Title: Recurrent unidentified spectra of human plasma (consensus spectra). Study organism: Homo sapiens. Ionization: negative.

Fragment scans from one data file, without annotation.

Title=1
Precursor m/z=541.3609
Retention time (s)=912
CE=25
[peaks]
89.024 | 1000;
90.027 | 24;
87.008 | 17
//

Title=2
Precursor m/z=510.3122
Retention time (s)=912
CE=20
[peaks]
57.975 | 1000
//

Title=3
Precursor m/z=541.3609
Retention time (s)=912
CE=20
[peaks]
89.024 | 1000;
90.027 | 20;
87.008 | 16;
451.329 | 12
//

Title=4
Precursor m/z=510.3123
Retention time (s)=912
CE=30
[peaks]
57.975 | 1000;
263.008 | 12
//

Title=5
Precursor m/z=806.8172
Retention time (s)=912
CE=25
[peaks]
78.959 | 1000;
757.829 | 257;
748.823 | 252;
96.969 | 229;
758.331 | 226;
749.325 | 198;
806.817 | 82;
758.831 | 81;
749.827 | 79;
739.820 | 62;
740.319 | 62;
664.797 | 48;
665.299 | 44;
494.236 | 38;
443.236 | 36;
797.811 | 30;
514.190 | 29;
184.072 | 27;
737.319 | 24;
704.789 | 24;
656.290 | 23;
120.980 | 21
//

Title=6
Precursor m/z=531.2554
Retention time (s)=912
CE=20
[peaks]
78.918 | 1000;
531.254 | 121;
242.943 | 15;
174.955 | 14
//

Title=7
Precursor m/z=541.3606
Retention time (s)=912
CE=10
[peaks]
89.024 | 1000;
541.360 | 718;
88.987 | 11
//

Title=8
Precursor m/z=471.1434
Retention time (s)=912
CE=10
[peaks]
471.143 | 1000;
425.137 | 277;
426.140 | 46
//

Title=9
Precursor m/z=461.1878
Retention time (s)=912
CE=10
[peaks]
393.200 | 1000;
461.187 | 345;
394.203 | 135;
371.218 | 55
//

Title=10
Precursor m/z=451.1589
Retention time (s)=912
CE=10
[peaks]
451.158 | 1000;
393.200 | 261;
394.203 | 42;
304.913 | 29
//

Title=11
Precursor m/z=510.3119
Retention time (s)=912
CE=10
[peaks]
57.975 | 1000;
510.311 | 279
//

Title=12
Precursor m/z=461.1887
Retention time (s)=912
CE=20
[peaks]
393.201 | 1000;
394.204 | 151;
461.189 | 86;
415.183 | 24;
425.138 | 19;
371.220 | 14
//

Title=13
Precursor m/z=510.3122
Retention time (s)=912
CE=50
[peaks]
57.975 | 1000
//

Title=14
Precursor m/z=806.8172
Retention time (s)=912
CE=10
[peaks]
806.817 | 1000;
757.831 | 27
//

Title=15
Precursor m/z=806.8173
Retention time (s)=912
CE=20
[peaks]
806.817 | 1000;
757.829 | 842;
758.330 | 737;
78.959 | 437;
748.824 | 408;
749.325 | 279;
758.833 | 272;
797.812 | 212;
96.969 | 205;
749.826 | 110;
798.313 | 92;
739.819 | 53;
798.818 | 53;
713.786 | 44;
740.321 | 12;
443.236 | 11;
664.792 | 10;
736.820 | 9;
122.006 | 9;
216.111 | 9;
728.311 | 9;
157.878 | 9
//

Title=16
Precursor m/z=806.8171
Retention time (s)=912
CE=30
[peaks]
78.959 | 1000;
96.969 | 135;
184.073 | 87;
354.105 | 49;
494.237 | 38;
185.057 | 37;
408.116 | 37;
514.190 | 35;
749.324 | 28;
655.792 | 27;
704.792 | 25;
664.797 | 24;
328.126 | 24;
128.035 | 24;
757.830 | 23;
437.215 | 22;
443.237 | 21;
241.093 | 18;
491.225 | 18;
739.818 | 18;
496.179 | 17;
167.046 | 17
//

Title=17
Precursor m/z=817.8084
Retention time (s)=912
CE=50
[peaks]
78.959 | 1000;
184.072 | 205;
241.094 | 79;
96.969 | 77;
166.062 | 70;
263.076 | 52;
125.035 | 52;
96.009 | 50;
131.082 | 48;
418.098 | 45;
127.051 | 45;
173.104 | 44;
167.046 | 42;
128.035 | 38;
408.197 | 35;
224.066 | 35;
576.250 | 34;
519.229 | 34;
281.087 | 32;
206.054 | 31;
462.208 | 30;
307.066 | 27
//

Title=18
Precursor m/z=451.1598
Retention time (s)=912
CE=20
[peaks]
393.201 | 1000;
394.204 | 170;
451.158 | 81;
304.914 | 20
//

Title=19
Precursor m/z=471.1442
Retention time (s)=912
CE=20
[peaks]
425.138 | 1000;
471.144 | 533;
426.141 | 171;
453.133 | 50;
435.124 | 16;
116.929 | 16;
424.138 | 15;
380.140 | 13;
391.133 | 13;
454.137 | 11
//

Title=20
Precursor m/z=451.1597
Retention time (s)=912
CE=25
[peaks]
393.201 | 1000;
394.204 | 156;
152.996 | 20;
174.956 | 16
//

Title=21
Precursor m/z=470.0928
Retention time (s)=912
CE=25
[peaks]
412.133 | 1000;
470.092 | 691;
413.136 | 194;
422.125 | 167;
174.956 | 99;
113.024 | 78;
364.166 | 77;
231.967 | 50;
194.061 | 50;
197.918 | 41;
423.128 | 39;
175.024 | 39;
265.884 | 37;
112.985 | 35;
333.894 | 33;
208.953 | 33;
106.910 | 32;
334.877 | 28;
338.797 | 27;
334.897 | 27;
293.103 | 27;
188.949 | 24
//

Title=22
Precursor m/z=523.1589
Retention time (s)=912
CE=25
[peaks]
409.166 | 1000;
455.171 | 552;
410.169 | 148;
456.174 | 94;
477.151 | 23
//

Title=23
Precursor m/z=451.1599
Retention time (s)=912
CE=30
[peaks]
393.201 | 1000;
394.204 | 151;
174.956 | 23;
152.996 | 20;
415.183 | 16
//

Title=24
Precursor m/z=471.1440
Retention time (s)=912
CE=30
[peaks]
425.138 | 1000;
426.141 | 181;
471.144 | 148;
391.133 | 111;
116.929 | 107;
335.106 | 83;
435.122 | 62;
453.134 | 58;
379.132 | 47;
381.148 | 44;
407.127 | 24;
392.135 | 23;
436.126 | 18;
454.135 | 17;
297.090 | 16;
325.086 | 15;
336.108 | 15;
417.112 | 14;
347.107 | 14
//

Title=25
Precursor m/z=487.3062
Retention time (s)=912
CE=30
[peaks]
487.305 | 1000;
451.328 | 125;
146.982 | 56;
174.955 | 40;
152.994 | 28;
262.858 | 26;
263.880 | 25;
452.332 | 24;
280.868 | 20;
102.956 | 19;
218.867 | 19;
282.907 | 18;
157.011 | 18;
231.967 | 18;
255.933 | 16;
351.895 | 13;
311.149 | 13;
361.924 | 12;
304.913 | 12;
113.023 | 11;
331.868 | 5
//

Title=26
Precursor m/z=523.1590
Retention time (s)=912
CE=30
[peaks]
409.166 | 1000;
410.169 | 150;
455.171 | 119;
456.175 | 25;
174.956 | 14
//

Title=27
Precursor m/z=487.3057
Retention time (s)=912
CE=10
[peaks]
487.305 | 1000
//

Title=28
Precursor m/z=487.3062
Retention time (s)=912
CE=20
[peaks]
487.305 | 1000;
451.329 | 7
//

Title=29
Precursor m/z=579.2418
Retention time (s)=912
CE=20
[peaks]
126.905 | 1000
//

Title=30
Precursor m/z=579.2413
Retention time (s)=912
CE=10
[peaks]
126.904 | 1000;
579.240 | 211
//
